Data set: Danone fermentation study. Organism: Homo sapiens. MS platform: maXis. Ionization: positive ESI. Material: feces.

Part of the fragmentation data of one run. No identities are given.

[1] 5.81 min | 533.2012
504.1422|75;
503.1375|205;
363.1308|134;
362.1284|999;
215.0222|32;
197.0124|32;
163.0752|187;
105.0330|158

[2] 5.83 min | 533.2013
531.3642|48;
504.1423|58;
503.1370|152;
364.1220|31;
363.1306|113;
362.1284|999;
163.0739|106;
105.0325|108

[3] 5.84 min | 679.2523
676.9061|32;
676.4007|38;
366.1398|127;
365.1367|607;
338.1076|193;
337.1045|999

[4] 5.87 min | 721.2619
719.4398|36;
717.9492|36;
380.1192|77;
379.1163|514;
366.1380|168;
365.1351|999;
163.0741|260

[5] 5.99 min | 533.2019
504.1443|38;
503.1382|163;
399.1123|91;
363.1306|127;
362.1284|999;
215.0225|40;
197.0126|39;
163.0754|243;
149.0600|57;
105.0336|130

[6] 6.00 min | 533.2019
503.1368|95;
399.1113|47;
363.1323|118;
362.1285|999;
163.0750|123;
105.0334|65

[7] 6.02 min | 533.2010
521.1482|63;
504.1411|44;
503.1373|136;
399.1121|81;
363.1319|120;
362.1282|999;
301.1087|53;
197.0111|40;
163.0754|167;
105.0332|88

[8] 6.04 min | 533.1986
521.1505|65;
503.1386|127;
399.1132|80;
363.1316|105;
362.1282|999;
301.1081|37;
215.0242|36;
197.0121|42;
163.0755|142;
105.0338|97

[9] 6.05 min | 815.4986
815.4894|999;
813.5118|327;
813.0107|283;
812.4850|47;
221.1360|50;
177.1095|52;
163.0772|72;
133.0842|121;
89.0595|141;
87.0450|63

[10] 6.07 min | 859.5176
859.5156|999;
857.5395|392;
857.0354|389;
856.5056|43;
291.2318|54;
265.1627|35;
247.2059|38;
177.1115|77;
133.0852|117;
89.0591|70

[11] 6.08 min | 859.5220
859.5161|999;
857.5409|381;
857.0370|381;
856.5063|53;
816.4668|37;
291.2326|38;
247.2068|71;
177.1143|58;
133.0855|108;
89.0597|120

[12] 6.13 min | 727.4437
727.4383|999;
725.4613|346;
724.9598|464;
291.2318|52;
265.1656|41;
243.1511|41;
221.1378|60;
177.1122|85;
133.0855|112;
89.0597|77

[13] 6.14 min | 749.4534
749.4511|999;
747.4731|321;
746.9727|396;
738.4578|33;
360.2976|37;
359.2948|328;
247.2050|39;
177.1129|71;
133.0854|80;
89.0596|68

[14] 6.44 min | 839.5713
839.5712|999;
837.5534|52;
836.6193|18;
835.6236|34;
818.5784|5;
419.2732|5;
133.0851|17;
89.0588|12

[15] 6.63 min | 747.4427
447.2397|37;
446.2367|225;
445.2330|999;
389.1702|67;
315.0974|31;
179.0682|32

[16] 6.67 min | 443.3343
443.3342|999;
389.1707|7

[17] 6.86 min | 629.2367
629.2366|999;
611.4675|55;
507.1991|105;
410.1277|33;
409.1241|120;
326.1985|50;
325.1973|138;
287.0940|35;
261.1082|87;
89.0596|37

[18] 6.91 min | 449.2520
449.2504|999;
447.3897|41;
447.2754|486;
446.3577|64;
446.2379|46;
435.3676|83;
432.3560|46;
431.3424|56;
429.3618|56;
413.3354|76

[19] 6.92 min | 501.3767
501.3768|999;
499.3760|234;
499.2587|12;
498.2700|23;
498.1564|14;
493.8146|12;
286.2121|11;
273.1848|14;
270.9311|13;
115.0746|16

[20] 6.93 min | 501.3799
501.3764|999;
499.3760|207;
499.2895|19;
498.3438|32;
498.2791|21;
370.3609|12;
279.2258|17;
268.2079|14;
203.1538|12;
147.1245|12

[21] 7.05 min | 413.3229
413.3236|999;
411.3630|215;
411.3033|19;
395.3704|14;
393.3528|16;
261.2278|16;
217.1950|16;
189.1635|16;
95.0854|16;
81.0678|14

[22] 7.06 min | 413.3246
413.3238|999;
411.3604|246;
411.2704|11;
245.2212|11;
179.1040|11;
149.0596|17;
133.1007|11;
121.1014|10;
97.0654|13;
95.0885|12

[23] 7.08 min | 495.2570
495.2559|999;
480.3896|65;
479.3947|127;
440.1946|58;
439.1889|159;
383.1248|58;
283.1810|82;
229.0512|75;
173.0176|64;
155.0123|109

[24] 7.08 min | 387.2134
387.2156|999;
385.3195|39;
368.3362|48;
231.2106|42;
196.1177|50;
187.1457|44;
149.0615|51;
147.1179|62;
109.1016|39;
97.0649|42

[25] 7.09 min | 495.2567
495.2557|999;
493.4073|54;
493.3553|94;
440.1970|137;
439.1976|295;
384.1351|54;
383.1317|145;
229.0519|59;
155.0096|105;
117.0734|61

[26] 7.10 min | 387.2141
387.2154|999;
385.2952|45;
309.2818|31;
299.2562|36;
285.1522|36;
283.2384|33;
231.1831|53;
213.1466|31;
170.0742|36;
144.9622|37

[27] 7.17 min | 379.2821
379.2806|999;
377.3286|57;
377.2746|113;
377.1646|52;
362.2029|51;
325.6988|44;
187.1547|64;
151.1459|51;
151.0731|46;
97.1027|47

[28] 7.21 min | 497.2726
497.2735|999;
495.3427|74;
495.2575|421;
494.5598|49;
442.2099|52;
441.2108|109;
393.1920|108;
385.1478|63;
366.1968|32;
365.1936|226

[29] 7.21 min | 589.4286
589.4274|999;
587.4141|31;
586.2502|33;
429.3730|25;
413.3449|24;
412.3669|99;
411.3626|503;
394.3482|27;
393.3599|44;
310.2912|29

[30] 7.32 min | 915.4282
603.3189|68;
602.3141|289;
601.3121|999;
545.2477|35;
527.2400|42;
315.0956|100;
259.0345|35;
179.0668|44

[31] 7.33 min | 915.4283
603.3157|69;
602.3168|302;
601.3122|999;
545.2510|49;
527.2416|36;
499.2478|39;
315.0960|104;
259.0336|38;
179.0671|60

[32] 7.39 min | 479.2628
479.2654|999;
477.4025|46;
477.3723|46;
423.1994|95;
367.3079|47;
229.1438|47;
221.1203|64;
212.1780|73;
149.1275|71;
125.0985|74

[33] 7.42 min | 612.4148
612.4141|999;
610.4537|85;
609.4664|49;
609.4111|64;
601.9314|55;
308.2948|54;
307.3075|68;
269.1392|49;
244.1684|57;
117.0923|138

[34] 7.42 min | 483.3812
483.3783|999;
481.5566|73;
481.3555|302;
481.2750|51;
466.3794|54;
463.3531|75;
386.3595|55;
374.2426|43;
134.1102|42;
87.0423|43

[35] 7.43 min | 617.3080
617.3075|999;
615.6010|69;
615.4285|47;
614.5975|122;
614.4171|55;
613.9264|44;
561.2426|57;
315.1001|116;
307.3131|39;
269.1365|86

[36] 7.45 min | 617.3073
617.3097|999;
615.6064|102;
615.4266|46;
614.6017|176;
613.9203|48;
599.4279|56;
315.1005|71;
307.3163|58;
269.1358|48;
259.0349|59

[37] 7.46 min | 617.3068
617.3080|999;
615.5988|90;
615.4092|78;
614.6023|199;
561.2479|64;
315.0988|135;
308.2932|61;
307.3107|136;
269.1343|116;
259.0366|62

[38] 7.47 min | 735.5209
735.5229|999;
733.4904|65;
732.5823|40;
732.4600|43;
732.4113|46;
731.4537|63;
575.4778|42;
515.2747|68;
411.3679|46;
211.0967|53

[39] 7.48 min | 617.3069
617.3051|999;
615.6003|126;
615.4535|89;
614.5998|264;
599.4286|59;
389.1668|57;
315.0896|91;
269.1373|113;
259.0351|67;
179.0700|63

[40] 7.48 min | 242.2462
242.2492|999;
226.1742|54;
150.1169|27;
139.1089|56;
112.0883|31;
105.0875|33;
95.0472|43;
85.1029|54;
84.0774|25;
79.0528|42

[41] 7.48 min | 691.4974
691.4976|999;
689.5034|33;
689.4478|45;
689.4108|42;
689.3595|68;
688.4966|36;
688.4630|34;
365.1394|38;
347.2549|33;
101.0681|38

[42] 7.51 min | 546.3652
543.3837|334;
477.2474|253;
455.2657|620;
381.1906|999;
325.1275|374;
252.0599|217;
251.0543|754;
223.0604|538;
179.0697|221;
177.0543|389

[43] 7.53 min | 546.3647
544.3882|310;
543.3904|881;
455.2659|443;
381.1915|999;
325.1274|570;
251.0553|731;
223.0614|547;
205.0486|280;
179.0721|191;
177.0547|398

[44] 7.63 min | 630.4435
628.6151|999;
619.9016|127;
619.3887|141;
322.3315|89;
321.3257|359;
308.2961|167;
273.1800|87;
233.1725|123;
186.1263|239;
117.0903|293

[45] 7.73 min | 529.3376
526.3697|129;
509.3925|124;
381.1915|390;
325.1248|344;
269.0662|534;
252.0556|124;
251.0549|999;
223.0588|164;
195.0667|158;
151.0765|288

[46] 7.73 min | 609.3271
609.3294|999;
607.4074|140;
597.8948|288;
597.3806|178;
593.4149|140;
553.2896|161;
553.2516|138;
317.1715|171;
140.0668|129;
85.1010|227

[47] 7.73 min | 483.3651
481.3605|999;
481.2606|102;
480.5475|149;
463.3495|110;
445.3135|115;
394.0764|113;
189.1332|108;
189.1102|218;
172.9549|110;
125.0972|269

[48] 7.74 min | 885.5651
885.5704|999;
883.5690|100;
882.5766|86;
534.3707|132;
533.3671|156;
490.3446|109;
489.3415|136;
445.3159|94;
367.1104|78;
323.0874|96

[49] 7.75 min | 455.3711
455.3720|999;
453.3566|200;
290.7657|91;
177.1711|107;
161.1355|136;
159.1171|152;
149.1383|102;
125.0965|144;
101.0588|200;
81.0695|134

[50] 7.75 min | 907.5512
907.5508|999;
905.6812|32;
905.6097|40;
594.3406|53;
593.3240|40;
489.3426|50;
455.3778|25;
401.2975|25;
141.1628|26;
120.0810|24

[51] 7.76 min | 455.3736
455.3718|999;
452.3191|84;
269.1524|72;
239.1760|82;
165.1296|90;
165.0924|109;
143.1071|123;
111.0844|72;
101.0625|74;
97.0949|90

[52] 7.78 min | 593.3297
593.3260|999;
591.4016|452;
591.3105|202;
590.4065|111;
582.3758|154;
537.2700|396;
481.2051|111;
437.2263|114;
310.3149|131;
163.1109|128

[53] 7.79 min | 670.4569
670.4560|999;
668.5059|176;
667.9828|111;
667.5104|143;
663.9208|48;
659.9741|54;
365.1373|133;
273.1888|72;
215.1462|47;
117.0898|70

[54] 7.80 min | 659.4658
659.4576|182;
313.1989|236;
244.1658|213;
233.1744|201;
215.1447|441;
186.1285|270;
175.1343|245;
157.1211|176;
117.0907|999;
81.0288|213

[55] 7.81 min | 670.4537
670.4554|999;
668.4931|168;
667.9753|97;
667.5070|147;
365.1363|96;
331.2318|45;
244.1700|39;
215.1409|39;
175.1315|82;
117.0921|67

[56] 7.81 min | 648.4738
645.4668|115;
338.1059|223;
337.1042|999;
291.2124|185;
233.1749|302;
204.1548|179;
175.1312|399;
166.1263|165;
137.1048|191;
117.0901|588

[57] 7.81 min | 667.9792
667.9869|201;
666.4385|338;
665.4391|999;
401.2825|118;
365.1368|198;
325.2025|83;
295.2278|124;
233.1750|114;
175.1334|111;
117.0933|239

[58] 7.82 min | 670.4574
670.4575|999;
668.4900|138;
667.9792|145;
667.5089|81;
667.4366|70;
244.1654|46;
233.1744|54;
215.1406|48;
175.1299|83;
117.0887|82

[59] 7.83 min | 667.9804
667.9869|340;
666.4401|405;
665.4361|999;
365.1362|355;
357.2606|365;
244.1670|281;
215.1451|263;
186.1233|323;
175.1334|321;
117.0914|383

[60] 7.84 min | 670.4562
670.4573|999;
668.4765|89;
667.9820|111;
667.5095|69;
667.4510|42;
621.4188|28;
244.1680|58;
215.1420|38;
186.1208|64;
117.0909|95

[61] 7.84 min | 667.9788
667.9805|572;
666.4474|408;
665.4361|999;
659.4645|255;
401.2860|337;
244.1662|269;
233.1714|215;
215.1450|490;
186.1250|217;
117.0910|354

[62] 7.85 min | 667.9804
667.9780|234;
666.4458|231;
665.4407|999;
365.1396|177;
357.2625|198;
302.2088|111;
273.1872|145;
175.1345|152;
117.0891|205;
99.0804|137

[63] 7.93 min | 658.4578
648.4056|323;
561.3607|233;
445.2759|276;
313.1949|239;
214.1375|214;
186.1275|385;
185.1151|999;
175.1293|276;
117.0887|574;
115.0761|779

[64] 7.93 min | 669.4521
669.4460|999;
667.4838|200;
667.4473|186;
667.3973|100;
666.9774|238;
666.4337|263;
407.1955|172;
366.1326|92;
365.1306|185;
215.0169|114

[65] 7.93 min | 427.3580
427.3601|999;
425.3722|215;
425.3317|158;
407.3764|187;
219.2093|158;
206.2025|190;
205.1974|269;
191.1817|190;
149.1321|285;
109.1036|164

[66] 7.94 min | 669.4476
669.4467|999;
667.5131|112;
667.4485|148;
666.9767|70;
666.7308|67;
666.4355|165;
365.1355|179;
357.2674|86;
325.1965|82;
277.0706|71

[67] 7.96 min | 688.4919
688.4895|999;
685.4683|852;
497.2767|480;
479.2594|535;
425.1389|496;
215.1441|565;
186.1224|651;
175.1336|612;
117.0902|953;
115.0763|596

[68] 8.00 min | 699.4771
699.4769|999;
697.5045|79;
697.0001|161;
563.3653|24;
505.3361|38;
273.1916|23;
244.1688|33;
215.1472|54;
175.1324|36;
117.0888|59

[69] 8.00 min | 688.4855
273.1861|347;
244.1673|523;
233.1766|313;
215.1471|378;
186.1232|718;
175.1312|518;
157.1209|250;
117.0908|999;
99.0791|286;
81.0330|274

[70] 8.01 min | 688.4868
505.3404|291;
447.2947|429;
273.1866|298;
244.1626|373;
215.1447|708;
186.1259|446;
175.1327|859;
117.0896|999;
115.0750|298;
99.0812|288

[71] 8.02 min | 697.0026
697.0085|999;
688.9950|234;
401.2314|267;
313.1981|236;
273.1906|332;
244.1644|454;
233.1738|376;
215.1467|405;
175.1326|317;
117.0929|506

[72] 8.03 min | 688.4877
447.2974|402;
302.2044|382;
273.1884|371;
244.1639|469;
233.1726|351;
215.1475|387;
186.1236|999;
175.1336|615;
117.0905|892;
99.0793|448

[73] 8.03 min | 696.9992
697.0005|999;
688.9955|357;
621.4222|386;
389.2509|363;
311.2913|473;
273.1842|433;
215.1464|500;
186.1226|593;
175.1323|346;
117.0921|630

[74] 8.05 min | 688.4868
447.2936|471;
273.1840|307;
244.1671|536;
233.1737|379;
215.1447|567;
186.1229|999;
175.1336|795;
157.1032|372;
117.0904|836;
99.0796|323

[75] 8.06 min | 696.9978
696.9935|883;
694.5241|442;
311.2981|479;
291.2206|447;
273.1919|568;
244.1619|694;
186.1283|762;
117.0905|999;
115.0754|526;
81.0325|426

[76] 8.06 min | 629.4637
629.4630|102;
627.5878|67;
627.4363|92;
626.8677|68;
626.6041|90;
469.3608|76;
373.2220|125;
322.3318|389;
321.3254|999;
308.2968|368

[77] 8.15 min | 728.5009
728.4989|999;
726.5261|93;
726.0170|159;
725.4626|122;
724.6007|74;
416.3116|80;
357.2773|103;
233.1776|143;
117.0886|87;
99.0788|85

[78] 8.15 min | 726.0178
724.4673|408;
724.3931|502;
723.5971|835;
723.4870|447;
723.3929|862;
233.1736|447;
215.1518|241;
186.1254|268;
175.1304|480;
117.0912|999

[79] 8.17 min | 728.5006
728.5009|999;
726.5252|101;
726.0226|182;
725.4815|56;
724.9647|50;
412.2860|53;
357.2778|75;
273.1896|50;
175.1329|71;
117.0893|55

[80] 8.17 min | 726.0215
726.0311|488;
724.4711|652;
724.3984|356;
723.5972|294;
723.4814|364;
723.3904|999;
722.5164|258;
244.1647|294;
175.1339|253;
117.0903|573

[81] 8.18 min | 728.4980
728.4985|999;
726.5212|121;
726.0178|168;
725.4749|46;
717.5164|43;
570.5002|40;
273.1850|40;
244.1672|48;
175.1328|71;
117.0932|48

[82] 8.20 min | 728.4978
728.4985|999;
726.5264|110;
726.0236|214;
724.9749|34;
570.5042|74;
273.1856|41;
244.1653|59;
233.1718|36;
215.1453|34;
117.0905|77

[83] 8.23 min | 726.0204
726.0242|838;
724.4724|686;
724.3926|429;
723.3904|999;
505.3389|286;
447.2948|228;
302.2057|230;
273.1876|237;
175.1292|319;
117.0906|450

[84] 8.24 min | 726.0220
726.0206|601;
724.4662|516;
724.3926|434;
723.3934|999;
447.2977|180;
273.1886|198;
233.1753|184;
186.1246|214;
117.0904|491;
87.0445|185

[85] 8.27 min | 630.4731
630.4739|126;
628.6157|999;
628.5036|52;
431.2985|49;
430.2960|209;
355.2577|89;
322.3294|70;
321.3279|469;
309.2577|110;
308.2931|298

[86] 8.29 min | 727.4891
727.4890|999;
725.5162|225;
724.9808|165;
724.4805|113;
414.2954|124;
273.1862|88;
233.1780|128;
117.0901|132;
115.0761|205;
99.0807|109

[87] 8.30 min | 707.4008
707.3985|999;
705.4506|86;
653.3526|63;
365.1350|235;
337.1044|93;
297.0265|74;
204.1521|58;
175.1317|82;
117.0904|164;
87.0418|77

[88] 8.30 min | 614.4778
612.4478|104;
612.3904|99;
611.3940|96;
416.2997|76;
415.3038|299;
414.2993|999;
308.2940|112;
307.3133|219;
163.1138|69;
158.0821|89

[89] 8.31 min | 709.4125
709.4138|999;
707.3981|278;
706.4686|27;
653.3525|47;
651.3290|21;
579.2834|21;
365.1374|61;
337.1024|48;
233.1696|18;
117.0911|23

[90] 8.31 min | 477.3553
477.3533|999;
475.3844|53;
474.3173|33;
444.3929|37;
428.3648|28;
362.1961|38;
249.0709|27;
165.0994|24;
143.1056|19;
107.0922|27

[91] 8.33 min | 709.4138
709.4138|999;
707.3987|432;
654.3548|18;
653.3495|50;
651.3351|30;
579.2791|24;
551.2770|17;
366.1376|38;
365.1344|64;
233.1735|16

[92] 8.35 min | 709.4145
709.4122|999;
707.4889|49;
707.3953|379;
651.3373|48;
533.3200|23;
416.3123|32;
366.1367|64;
365.1347|164;
233.1754|23;
117.0922|32

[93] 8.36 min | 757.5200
757.5203|999;
755.5407|164;
755.0384|223;
747.0263|31;
746.5316|29;
505.3414|29;
447.2967|48;
365.1368|47;
175.1315|53;
117.0898|54

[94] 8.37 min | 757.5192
757.5198|999;
755.5426|151;
755.0450|170;
747.0287|34;
621.4154|27;
365.1402|22;
302.2086|25;
186.1216|27;
175.1335|34;
117.0900|48

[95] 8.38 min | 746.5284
744.8442|390;
505.3359|381;
273.1882|622;
244.1669|805;
233.1731|413;
215.1436|491;
186.1241|556;
175.1324|648;
117.0904|999;
101.0958|389

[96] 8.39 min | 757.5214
757.5194|999;
755.5448|154;
755.0409|173;
746.5392|26;
302.2061|27;
273.1902|31;
244.1684|29;
215.1490|28;
175.1335|37;
117.0905|50

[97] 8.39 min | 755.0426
755.0447|999;
753.5358|194;
753.4876|190;
746.5276|310;
621.4102|198;
505.3331|349;
447.2931|226;
233.1759|253;
175.1331|214;
117.0907|351

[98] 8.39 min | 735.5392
733.5383|390;
570.4707|282;
262.1988|315;
233.1752|581;
204.1536|336;
175.1318|751;
157.1211|422;
117.0919|999;
108.0856|370;
101.0935|352

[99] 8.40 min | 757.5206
757.5195|999;
755.5471|133;
755.0439|156;
747.0296|25;
302.2093|25;
273.1864|33;
244.1638|31;
186.1238|25;
175.1307|27;
117.0901|39

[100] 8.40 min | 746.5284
744.8441|581;
563.3732|374;
273.1851|390;
244.1647|459;
233.1744|444;
215.1459|609;
186.1255|536;
175.1332|673;
117.0909|999;
99.0800|362

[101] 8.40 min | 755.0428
755.0409|999;
563.3798|182;
505.3401|172;
447.2921|159;
331.2249|163;
273.1876|124;
244.1665|132;
233.1705|122;
215.1431|149;
117.0900|259

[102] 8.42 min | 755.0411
755.0468|999;
563.3764|245;
505.3363|315;
447.2905|377;
389.2516|350;
273.1883|368;
244.1673|250;
233.1730|390;
175.1325|297;
117.0908|478

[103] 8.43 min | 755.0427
755.0418|999;
679.4665|207;
621.4139|217;
563.3739|219;
505.3351|330;
447.3008|287;
331.2228|204;
302.2102|184;
273.1870|295;
175.1320|219

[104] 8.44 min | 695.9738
695.9692|999;
694.4408|199;
693.9927|270;
693.4823|324;
675.4471|166;
413.2880|171;
412.2857|219;
319.2155|206;
200.1224|164;
87.0430|990

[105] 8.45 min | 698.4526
698.4499|999;
696.4731|287;
695.9714|342;
695.5502|71;
258.1595|36;
229.1430|55;
203.1261|61;
200.1236|48;
88.0460|40;
87.0439|254

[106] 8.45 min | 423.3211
405.3672|585;
349.1739|999;
189.0037|614;
180.9907|756;
180.9686|571;
177.1630|557;
165.0955|999;
163.1128|628;
162.9798|699;
147.1156|642

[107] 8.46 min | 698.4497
698.4532|999;
696.5481|52;
696.4765|229;
695.9753|345;
695.5363|68;
695.4897|92;
675.4458|60;
229.1416|86;
200.1204|93;
87.0440|219

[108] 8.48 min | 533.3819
533.3831|999;
531.4462|55;
531.3733|91;
530.8487|40;
495.3983|37;
337.1022|42;
282.2857|58;
259.1692|45;
249.1435|27;
249.1122|37

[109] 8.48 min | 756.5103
756.5108|999;
754.5499|133;
754.0295|93;
753.4922|65;
737.5074|103;
563.3779|81;
505.3413|60;
244.1708|59;
157.1230|69;
117.0905|101

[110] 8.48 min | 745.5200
745.5226|778;
743.8583|231;
743.5082|487;
743.1911|233;
742.9991|826;
742.4908|999;
679.4587|245;
185.1151|248;
175.1311|290;
117.0908|282

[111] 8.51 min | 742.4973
742.4983|999;
740.5139|156;
740.0175|236;
739.5482|91;
563.3840|150;
505.3467|113;
429.3698|116;
389.2562|89;
117.0908|240;
87.0434|171

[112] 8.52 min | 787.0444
787.0419|999;
785.5324|56;
785.0715|90;
784.5674|184;
784.0641|178;
750.5844|29;
445.2365|29;
244.1683|31;
175.1344|37;
117.0913|33

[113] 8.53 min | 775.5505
773.5417|301;
389.2614|315;
302.2093|267;
273.1857|421;
244.1634|320;
233.1742|638;
215.1456|379;
186.1223|264;
175.1317|643;
117.0915|999

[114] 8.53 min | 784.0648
784.0663|999;
781.5675|166;
781.4669|178;
780.4594|204;
588.5303|149;
447.2892|185;
260.2378|159;
244.1689|146;
175.1353|162;
117.0893|225

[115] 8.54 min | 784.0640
784.0610|999;
781.5759|224;
780.4601|231;
750.5949|295;
588.5352|310;
505.3338|205;
273.1873|192;
244.1670|214;
175.1327|226;
117.0906|297

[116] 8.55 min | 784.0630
784.0665|999;
781.5816|182;
780.4601|167;
621.4169|166;
563.3752|175;
447.2940|215;
389.2520|210;
273.1866|145;
186.1232|187;
117.0902|224

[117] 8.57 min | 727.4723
727.4768|999;
725.4999|291;
724.9987|363;
175.1304|137;
117.0901|241;
115.0750|61;
108.0861|116;
99.0796|64;
87.0447|251;
81.0309|100

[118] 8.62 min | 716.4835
713.5275|175;
415.3012|180;
414.3012|357;
414.2571|98;
337.0987|147;
287.1844|157;
229.1439|136;
200.1245|124;
117.0921|277;
87.0435|999
